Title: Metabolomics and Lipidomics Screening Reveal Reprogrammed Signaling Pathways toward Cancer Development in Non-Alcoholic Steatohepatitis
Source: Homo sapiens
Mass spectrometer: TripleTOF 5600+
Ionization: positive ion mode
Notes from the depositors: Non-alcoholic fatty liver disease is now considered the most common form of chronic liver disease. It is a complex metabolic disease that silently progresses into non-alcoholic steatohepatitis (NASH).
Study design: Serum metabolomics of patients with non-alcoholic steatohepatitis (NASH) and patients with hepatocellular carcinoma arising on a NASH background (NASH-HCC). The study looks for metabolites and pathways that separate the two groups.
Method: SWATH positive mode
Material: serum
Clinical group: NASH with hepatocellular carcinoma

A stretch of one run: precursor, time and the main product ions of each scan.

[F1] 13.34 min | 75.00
- LOW [below 10%]: 69.045,60.048,70.062,60.080,56.046,65.041
- MID [10-30%]: 53.000,61.037
- HIGH [above 30% of base peak]: 59.048

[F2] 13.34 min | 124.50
- MID [10-30%]: 72.081,109.104,84.960
- HIGH [above 30% of base peak]: 118.085,58.064,59.048,114.087,121.024,73.064,65.037

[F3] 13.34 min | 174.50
- HIGH [above 30% of base peak]: 149.129,149.024,151.112,153.071,163.131,163.039,136.074,105.069,161.065,159.070

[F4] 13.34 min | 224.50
- HIGH [above 30% of base peak]: 175.150,95.086,193.160,149.024,81.070,67.055,205.161,109.102,211.172,55.055

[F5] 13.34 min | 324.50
- HIGH [above 30% of base peak]: 315.132,316.246,85.029,291.217,297.163,179.106,295.225,309.217,320.293,321.144

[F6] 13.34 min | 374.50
- MID [10-30%]: 149.021,365.164,369.196,180.109,367.191,341.107,354.237
- HIGH [above 30% of base peak]: 179.106,223.132,135.079

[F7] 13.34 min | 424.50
- LOW [below 10%]: 201.165,215.183,416.305,340.270,175.148,158.083
- MID [10-30%]: 339.268,321.257
- HIGH [above 30% of base peak]: 414.301,415.304

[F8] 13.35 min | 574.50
- HIGH [above 30% of base peak]: 470.270,565.230,359.125,529.214,511.200,566.228,454.294,471.270,341.112,547.215

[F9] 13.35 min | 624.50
- MID [10-30%]: 604.187,398.079,610.179,399.081,174.886,415.321,355.069
- HIGH [above 30% of base peak]: 397.080,603.185,606.188

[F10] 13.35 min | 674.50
- MID [10-30%]: 652.349,666.330
- HIGH [above 30% of base peak]: 665.318,651.338,669.191,661.285,657.231,671.209,659.254,653.355

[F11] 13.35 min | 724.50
- HIGH [above 30% of base peak]: 714.209,715.217,701.201,721.222,722.187,719.234,703.208,704.212,712.337,705.335

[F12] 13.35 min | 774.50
- HIGH [above 30% of base peak]: 120.080,159.091,129.102,762.126,772.450,758.224,86.097,644.149,765.406,763.416

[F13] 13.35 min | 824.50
- HIGH [above 30% of base peak]: 120.081,159.093,86.096,129.103,762.897,805.482,763.402,803.281,809.013,806.769

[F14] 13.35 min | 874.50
- HIGH [above 30% of base peak]: 120.080,129.102,853.318,159.093,851.941,853.060,864.229,853.151,856.196,872.015

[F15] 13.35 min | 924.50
- HIGH [above 30% of base peak]: 909.477,908.042,908.161,657.243,366.141,120.082,909.218,159.092,907.895,919.932

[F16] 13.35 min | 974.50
- HIGH [above 30% of base peak]: 972.013,970.734,366.139,416.216,970.523,972.164,657.235,968.139,204.088,971.489

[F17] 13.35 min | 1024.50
- HIGH [above 30% of base peak]: 1008.120,1006.795,366.140,1005.318,657.226,1003.661,204.087,1003.836,1006.173,1009.674

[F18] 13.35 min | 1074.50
- HIGH [above 30% of base peak]: 366.136,657.236,204.086,1063.415,1062.078,1062.784,1050.909,1060.563,979.577,1051.424

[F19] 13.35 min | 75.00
- LOW [below 10%]: 55.054,53.037,60.081,60.053,65.041
- MID [10-30%]: 61.031,53.003,69.046,54.002
- HIGH [above 30% of base peak]: 59.050

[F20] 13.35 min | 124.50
- MID [10-30%]: 70.063,91.051,116.073,73.065,120.075
- HIGH [above 30% of base peak]: 118.085,58.064,59.047,65.038,77.039

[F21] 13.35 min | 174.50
- HIGH [above 30% of base peak]: 135.045,149.024,163.042,93.070,130.071,91.054,153.065,171.145,152.062,123.115

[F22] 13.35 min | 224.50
- HIGH [above 30% of base peak]: 175.150,95.086,193.160,205.161,211.170,109.102,67.054,81.071,133.102,149.024

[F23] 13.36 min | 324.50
- MID [10-30%]: 277.190,256.100
- HIGH [above 30% of base peak]: 316.246,320.288,315.129,318.272,291.211,293.204,85.027,311.216

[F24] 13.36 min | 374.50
- MID [10-30%]: 355.069,367.187,180.108,133.093,353.233,266.994
- HIGH [above 30% of base peak]: 179.105,223.131,149.022,135.078

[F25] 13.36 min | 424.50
- LOW [below 10%]: 321.259,416.307,340.273,201.165,215.180,257.191,147.118
- MID [10-30%]: 339.272
- HIGH [above 30% of base peak]: 414.302,415.306

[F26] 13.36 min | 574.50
- HIGH [above 30% of base peak]: 565.230,470.267,359.123,529.210,511.195,341.113,566.234,454.295,381.106,471.273

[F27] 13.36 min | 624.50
- MID [10-30%]: 398.081,604.186,610.177,399.077,607.194,299.139,415.320
- HIGH [above 30% of base peak]: 397.078,603.182,606.186

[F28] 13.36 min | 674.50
- HIGH [above 30% of base peak]: 651.346,669.191,665.326,651.268,661.297,671.207,667.339,657.239,665.247,666.325

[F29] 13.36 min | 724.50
- HIGH [above 30% of base peak]: 722.173,715.206,703.234,714.203,721.214,719.245,708.394,716.359,705.311,707.369

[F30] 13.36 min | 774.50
- HIGH [above 30% of base peak]: 762.116,120.080,159.093,772.440,129.101,86.097,762.502,762.908,751.394,763.399
